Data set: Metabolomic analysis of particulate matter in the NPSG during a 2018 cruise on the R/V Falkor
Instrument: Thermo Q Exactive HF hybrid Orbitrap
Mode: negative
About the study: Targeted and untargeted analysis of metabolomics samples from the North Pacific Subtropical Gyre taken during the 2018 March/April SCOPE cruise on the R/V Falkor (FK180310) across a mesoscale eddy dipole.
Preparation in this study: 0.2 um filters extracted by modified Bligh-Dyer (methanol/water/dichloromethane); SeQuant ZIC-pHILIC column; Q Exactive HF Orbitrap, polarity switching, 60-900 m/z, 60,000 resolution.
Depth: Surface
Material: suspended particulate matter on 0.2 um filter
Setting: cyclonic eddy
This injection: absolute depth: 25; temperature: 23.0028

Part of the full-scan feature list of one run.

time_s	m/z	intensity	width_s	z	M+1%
509	162.067	1.2e5	6	-	-
509	187.883	1.2e5	25	-	-
509	171.914	9.6e4	38	-	-
509	121.040	8.7e4	26	-	-
509	210.078	8.5e4	10	-	-
509	190.073	7.6e4	7	-	-
509	160.051	7.5e4	9	-	-
509	164.046	6.3e4	6	-	-
509	107.037	6.2e4	8	-	-
509	136.076	5.3e4	6	-	-
509	186.882	3.8e5	44	-	-
509	131.035	3.1e5	8	-	-
509	244.083	2.7e5	22	-	-
509	187.097	1.7e5	33	-	-
509	96.008	5.4e4	10	-	-
509	157.086	4.6e4	11	-	-
510	227.810	2.1e5	21	-	-
510	230.803	1.3e5	17	-	-
510	332.917	1.3e5	13	-	-
510	234.931	8.0e4	29	-	-
510	284.768	7.5e4	16	-	-
510	137.940	5.7e4	45	-	-
510	100.003	5.0e4	8	-	-
511	66.009	2.0e5	8	-	-
511	311.912	1.3e5	28	-	-
511	96.953	1.2e5	44	-	-
511	313.909	1.2e5	26	-	-
511	185.154	5.4e4	14	-	-
511	326.721	4.3e4	6	-	-
512	170.913	3.2e5	46	-	-
512	65.997	2.3e5	6	-	-
512	122.035	2.0e5	12	-	-
512	107.024	2.0e5	7	-	-
512	110.035	1.8e5	7	-	-
512	246.057	1.4e5	45	-	-
512	138.066	1.1e5	18	-	-
512	318.735	1.0e5	11	-	-
512	99.019	8.9e4	10	-	-
512	276.932	8.9e4	39	-	-
512	104.024	8.5e4	5	-	-
512	61.010	7.8e4	12	-	-
512	60.974	7.6e4	16	-	-
512	172.028	6.9e4	10	-	-
512	195.044	5.6e4	9	-	-
512	138.019	5.0e4	15	-	-
512	123.019	4.4e4	6	-	-
513	65.013	4.1e5	6	-	-
513	134.035	2.9e5	8	-	-
513	163.062	2.3e5	7	-	-
513	258.921	1.6e5	40	-	-
513	108.019	1.5e5	13	-	-
513	320.732	1.3e5	19	-	-
513	322.730	1.2e5	19	-	-
513	111.019	1.1e5	23	-	-
513	69.008	9.9e4	5	-	-
513	61.027	9.5e4	18	-	-
513	114.019	8.6e4	22	-	-
513	229.807	7.3e4	17	-	-
513	74.024	6.5e4	8	-	-
513	140.046	6.2e4	6	-	-
514	282.771	7.3e4	22	-	-
514	251.945	6.8e4	11	-	-
514	186.891	6.7e4	17	-	-
515	60.983	4.5e5	14	-	-
515	191.877	5.5e4	14	-	-
516	212.862	1.7e5	35	-	-
517	60.967	3.7e5	10	-	-
517	314.906	2.1e5	21	-	-
517	197.958	1.0e5	42	-	-
517	184.894	1.0e5	37	-	-
517	291.067	5.5e4	14	-	-
518	330.919	2.7e5	33	-	-
518	252.942	1.9e5	34	-	-
518	227.360	1.2e5	38	-	-
518	336.899	9.4e4	28	-	-
518	228.904	4.9e4	9	-	-
519	289.070	2.0e5	16	-	-
519	217.048	1.6e5	13	-	-
519	169.917	1.2e5	37	-	-
519	273.099	6.4e4	44	-	-
519	219.045	5.9e4	14	-	-
519	271.119	4.6e4	13	-	-
520	120.056	2.7e5	4	-	-
520	307.140	7.4e4	40	-	-
520	257.925	7.3e4	27	-	-
520	96.911	6.1e4	5	-	-
520	257.103	4.7e4	20	-	-
520	189.040	4.5e4	5	-	-
520	346.872	5.2e5	5	-	-
520	123.901	3.1e5	4	-	-
520	190.877	2.3e5	38	-	-
520	286.912	1.3e5	27	-	-
520	232.925	1.1e5	19	-	-
520	261.098	6.8e4	11	-	-
520	171.138	6.3e4	11	-	-
520	248.054	6.0e4	18	-	-
520	130.916	4.1e4	11	-	-
521	293.176	5.7e4	13	-	-
521	626.156	4.3e4	20	-	-
522	198.954	4.1e5	60	-	-
522	60.870	2.0e5	7	-	-
522	331.919	7.0e4	33	-	-
522	329.923	6.8e4	22	-	-
522	229.108	6.5e4	10	-	-
522	168.884	5.9e4	25	-	-
522	291.145	5.6e4	26	-	-
522	188.847	4.6e4	24	-	-
522	229.807	4.3e4	6	-	-
522	128.918	4.1e4	10	-	-
523	60.968	6.7e4	5	-	-
523	199.954	5.3e4	50	-	-
523	80.024	4.2e4	6	-	-
524	125.035	7.5e4	7	-	-
524	151.950	5.3e4	10	-	-
524	263.018	4.4e4	6	-	-
525	61.017	2.4e5	17	-	-
525	131.035	1.9e5	13	-	-
525	90.009	1.2e5	6	-	-
526	172.062	6.5e4	8	-	-
526	172.957	5.9e4	28	-	-
526	186.891	5.8e4	12	-	-
526	130.504	4.5e4	27	-	-
527	125.060	4.5e4	12	-	-
527	191.877	4.0e4	11	-	-
527	165.019	3.7e4	10	-	-
528	196.064	7.0e4	12	-	-
528	61.004	5.0e4	8	-	-
528	160.841	4.6e4	7	-	-
529	227.356	7.6e4	18	-	-
530	138.859	5.4e4	12	-	-
531	215.860	6.1e4	9	-	-
531	60.983	2.6e5	12	-	-
532	61.002	9.0e4	6	-	-
532	108.019	6.4e4	16	-	-
532	288.909	4.5e4	5	-	-
533	605.542	5.1e4	56	-	-
533	74.961	4.4e4	9	-	-
534	60.967	2.5e5	6	-	-
534	128.814	5.9e4	5	-	-
534	130.809	5.5e4	12	-	-
534	100.003	4.8e4	9	-	-
535	61.017	2.2e5	6	-	-
535	130.967	4.7e4	9	-	-
536	60.967	8.7e4	5	-	-
537	108.901	4.3e4	10	-	-
537	143.034	3.9e4	9	-	-
538	263.114	1.1e5	40	-	-
538	150.066	4.9e4	23	-	-
538	117.055	4.7e4	28	-	-
538	196.064	4.4e4	6	-	-
539	113.060	3.8e4	7	-	-
540	227.359	6.1e4	12	-	-
541	125.899	7.0e4	30	-	-
542	167.020	2.3e5	32	-	-
542	135.920	5.2e4	9	-	-
542	60.983	1.8e5	6	-	-
542	154.017	1.7e5	20	-	-
542	112.984	7.2e4	44	-	-
542	61.017	7.1e4	11	-	-
543	131.035	1.7e5	15	-	-
543	90.009	1.6e5	4	-	-
543	89.013	6.3e4	12	-	-
543	121.040	5.5e4	13	-	-
543	162.067	5.3e4	22	-	-
543	659.333	4.5e4	17	-	-
543	194.803	4.4e4	33	-	-
544	131.274	5.0e4	34	-	-
544	437.487	4.8e4	11	-	-
545	128.516	5.0e4	19	-	-
546	837.341	7.8e4	18	-	-
547	838.007	1.2e5	21	-	-
547	329.483	1.1e5	15	-	-
547	623.996	5.5e4	8	-	-
548	356.983	9.2e4	23	-	-
548	595.499	5.7e4	18	-	-
548	435.490	4.4e4	10	-	-
549	193.979	4.0e5	24	-	-
549	144.969	2.3e5	23	-	-
549	123.948	1.7e5	23	-	-
549	135.029	1.3e5	25	-	-
549	108.919	1.1e5	21	-	-
549	355.985	1.0e5	21	-	-
549	330.482	1.0e5	15	-	-
549	245.043	6.5e4	18	-	-
549	299.986	6.4e4	11	-	-
549	835.011	5.9e4	13	-	-
549	382.486	5.6e4	11	-	-
549	694.002	5.4e4	14	-	-
549	622.998	4.9e4	22	-	-
549	598.494	4.2e4	9	-	-
550	197.973	2.7e5	23	-	-
550	462.990	1.3e5	14	-	-
550	836.010	9.1e4	17	-	-
550	838.673	7.9e4	5	-	-
550	783.007	7.7e4	5	-	-
550	409.987	7.6e4	14	-	-
550	785.004	6.7e4	5	-	-
550	489.492	6.6e4	9	-	-
550	305.977	5.8e4	14	-	-
550	570.994	5.4e4	15	-	-
550	693.336	4.8e4	12	-	-
550	622.000	4.8e4	11	-	-
550	568.996	4.8e4	8	-	-
550	836.676	4.8e4	12	-	-
550	544.492	4.6e4	7	-	-
550	513.996	4.0e4	8	-	-
550	217.029	3.8e4	11	-	-
551	142.972	6.2e5	24	-	-
551	87.971	6.1e5	24	-	-
551	195.976	5.9e5	22	-	-
551	89.969	3.9e5	23	-	-
551	301.983	1.3e5	22	-	-
551	106.922	1.3e5	15	-	-
551	354.986	8.8e4	19	-	-
551	303.980	8.6e4	23	-	-
551	327.486	8.0e4	16	-	-
551	461.991	7.6e4	9	-	-
551	331.480	6.4e4	21	-	-
551	199.970	6.3e4	26	-	-
551	490.491	5.8e4	13	-	-
551	500.322	5.4e4	6	-	-
551	499.657	4.9e4	16	-	-
551	247.119	4.2e4	22	-	-
551	466.984	4.1e4	4	-	-
552	464.987	1.0e5	17	-	-
552	696.000	9.4e4	8	-	-
552	250.977	9.0e4	15	-	-
552	463.988	7.2e4	18	-	-
552	659.999	5.1e4	8	-	-
552	358.981	4.8e4	18	-	-
552	217.072	4.3e4	35	-	-
553	74.939	3.5e5	32	-	-
553	286.107	1.6e5	12	-	-
553	125.945	1.4e5	19	-	-
553	328.485	1.0e5	22	-	-
553	246.982	7.3e4	26	-	-
553	695.334	6.5e4	12	-	-
553	596.497	6.2e4	19	-	-
553	69.008	5.8e4	26	-	-
553	172.062	5.7e4	11	-	-
553	498.991	5.5e4	11	-	-
553	407.989	5.3e4	21	-	-
553	488.493	5.3e4	11	-	-
553	658.668	4.5e4	9	-	-
553	677.000	4.3e4	9	-	-
553	200.094	4.2e4	12	-	-
554	92.024	1.6e5	7	-	-
554	91.029	1.2e5	7	-	-
554	65.013	1.0e5	6	-	-
554	66.009	9.1e4	8	-	-
554	91.966	7.2e4	11	-	-
554	694.668	7.1e4	19	-	-
554	839.005	6.6e4	14	-	-
554	840.004	6.6e4	16	-	-
554	460.993	6.5e4	18	-	-
554	837.008	6.3e4	17	-	-
554	696.664	6.3e4	12	-	-
554	108.019	6.0e4	8	-	-
554	517.990	5.9e4	18	-	-
554	784.004	5.8e4	11	-	-
554	82.040	5.4e4	9	-	-
554	288.104	5.3e4	12	-	-
554	146.071	4.2e4	15	-	-
554	172.028	3.6e4	10	-	-
554	86.024	3.6e4	12	-	-
555	96.921	2.0e5	62	-	-
555	236.114	1.2e5	11	-	-
555	61.017	8.0e4	13	-	-
555	515.993	7.0e4	8	-	-
555	357.982	5.8e4	24	-	-
555	411.983	4.0e4	8	-	-
555	114.019	3.7e4	13	-	-
556	127.942	5.9e4	22	-	-
556	597.495	5.4e4	22	-	-
556	170.833	4.0e4	18	-	-
557	129.268	4.9e4	38	-	-
557	72.992	3.6e4	19	-	-
558	130.504	6.2e4	13	-	-
559	243.099	1.6e5	11	-	-
559	150.860	6.8e4	26	-	-
559	436.488	4.7e4	15	-	-
559	336.899	4.5e4	13	-	-
559	95.919	4.4e4	5	-	-
559	170.881	4.2e4	7	-	-
560	172.957	6.3e4	10	-	-
560	112.998	4.8e4	48	-	-
560	286.912	4.7e4	15	-	-
560	332.916	4.4e4	20	-	-
561	163.043	1.3e5	12	-	-
561	215.033	8.8e4	27	-	-
561	128.918	6.6e4	44	-	-
562	217.030	4.2e4	7	-	-
563	148.863	4.0e5	41	-	-
564	130.916	7.5e4	36	-	-
565	62.984	5.7e4	16	-	-
566	113.923	6.1e5	52	-	-
566	63.991	8.5e4	33	-	-
566	158.908	7.6e4	14	-	-
566	140.917	4.6e4	14	-	-
567	136.880	2.5e5	44	-	-
567	227.355	6.5e4	18	-	-
567	626.132	4.1e4	16	-	-
568	98.973	5.9e4	25	-	-
569	159.905	1.7e5	17	-	-
569	187.883	1.6e5	11	-	-
569	128.864	6.8e4	48	-	-
569	202.860	6.0e4	12	-	-
569	626.157	4.8e4	21	-	-
569	168.884	4.7e4	10	-	-
569	93.922	4.4e4	16	-	-
569	128.814	4.2e4	21	-	-
570	212.862	3.0e5	8	-	-
570	215.860	1.1e5	8	-	-
570	212.906	8.3e4	8	-	-
570	240.790	8.1e4	5	-	-
570	214.903	5.6e4	10	-	-
570	263.018	5.2e4	4	-	-
570	96.008	4.1e4	8	-	-
570	322.729	2.5e5	5	-	-
570	172.910	2.2e5	10	-	-
570	321.733	1.5e5	5	-	-
570	135.029	9.7e4	4	-	-
570	284.768	9.5e4	5	-	-
570	134.894	8.0e4	8	-	-
570	138.920	5.7e4	18	-	-
571	186.882	6.3e5	10	-	-
571	204.849	5.1e5	9	-	-
571	320.732	3.5e5	5	-	-
571	214.859	3.5e5	10	-	-
571	318.735	3.2e5	6	-	-
571	60.983	3.2e5	7	-	-
571	169.917	1.8e5	9	-	-
571	216.856	1.8e5	9	-	-
571	184.894	1.7e5	8	-	-
571	110.933	1.7e5	13	-	-
571	210.840	1.7e5	7	-	-
571	316.738	1.1e5	6	-	-
571	192.874	1.1e5	8	-	-
571	324.727	1.1e5	5	-	-
571	213.863	9.8e4	6	-	-
571	246.871	8.2e4	7	-	-
571	282.771	7.1e4	5	-	-
571	244.873	6.2e4	5	-	-
572	171.914	1.8e5	8	-	-
572	242.080	1.0e5	8	-	-
572	186.891	9.3e4	9	-	-
572	61.026	9.1e4	9	-	-
572	230.902	7.1e4	6	-	-
573	60.869	2.2e5	5	-	-
573	226.907	1.5e5	6	-	-
573	96.953	1.5e5	10	-	-
573	97.972	7.8e4	28	-	-
573	229.905	6.3e4	6	-	-
573	198.078	5.4e4	7	-	-
573	144.056	4.6e4	11	-	-
574	152.947	4.9e5	7	-	-
574	108.936	3.6e5	10	-	-
574	228.904	1.7e5	6	-	-
574	292.073	1.1e5	6	-	-
574	120.954	6.9e4	9	-	-
575	134.864	5.8e5	12	-	-
575	169.833	2.6e5	5	-	-
575	136.862	2.4e5	12	-	-
575	167.836	2.2e5	5	-	-
575	208.941	2.1e5	7	-	-
575	166.927	2.1e5	6	-	-
575	170.833	1.9e5	8	-	-
575	151.950	1.9e5	7	-	-
575	171.831	1.7e5	4	-	-
575	210.938	1.6e5	8	-	-
575	197.808	1.2e5	5	-	-
575	160.841	1.1e5	5	-	-
575	153.948	1.1e5	5	-	-
575	74.961	1.0e5	6	-	-
575	154.944	9.5e4	9	-	-
576	168.836	1.2e5	5	-	-
576	172.830	1.0e5	5	-	-
576	60.974	9.5e4	5	-	-
576	91.058	8.9e4	11	-	-
576	86.024	7.8e4	10	-	-
576	184.007	7.3e4	7	-	-
577	114.019	9.5e4	6	-	-
577	117.003	9.5e4	24	-	-
577	83.049	6.7e4	11	-	-
578	60.967	5.7e5	4	-	-
578	61.017	3.6e5	5	-	-
578	171.006	1.5e5	15	-	-
578	113.060	9.9e4	6	-	-
578	293.176	5.7e4	11	-	-
579	80.011	9.4e4	7	-	-
579	157.015	7.1e4	5	-	-
580	123.901	4.2e5	91	-	-
580	115.075	4.0e5	24	-	-
580	348.870	2.8e5	28	-	-
580	233.103	1.6e5	15	-	-
580	318.096	1.0e5	13	-	-
580	152.970	9.6e4	24	-	-
580	119.034	8.9e4	11	-	-
580	235.082	6.5e4	6	-	-
580	191.975	3.5e5	135	-	-
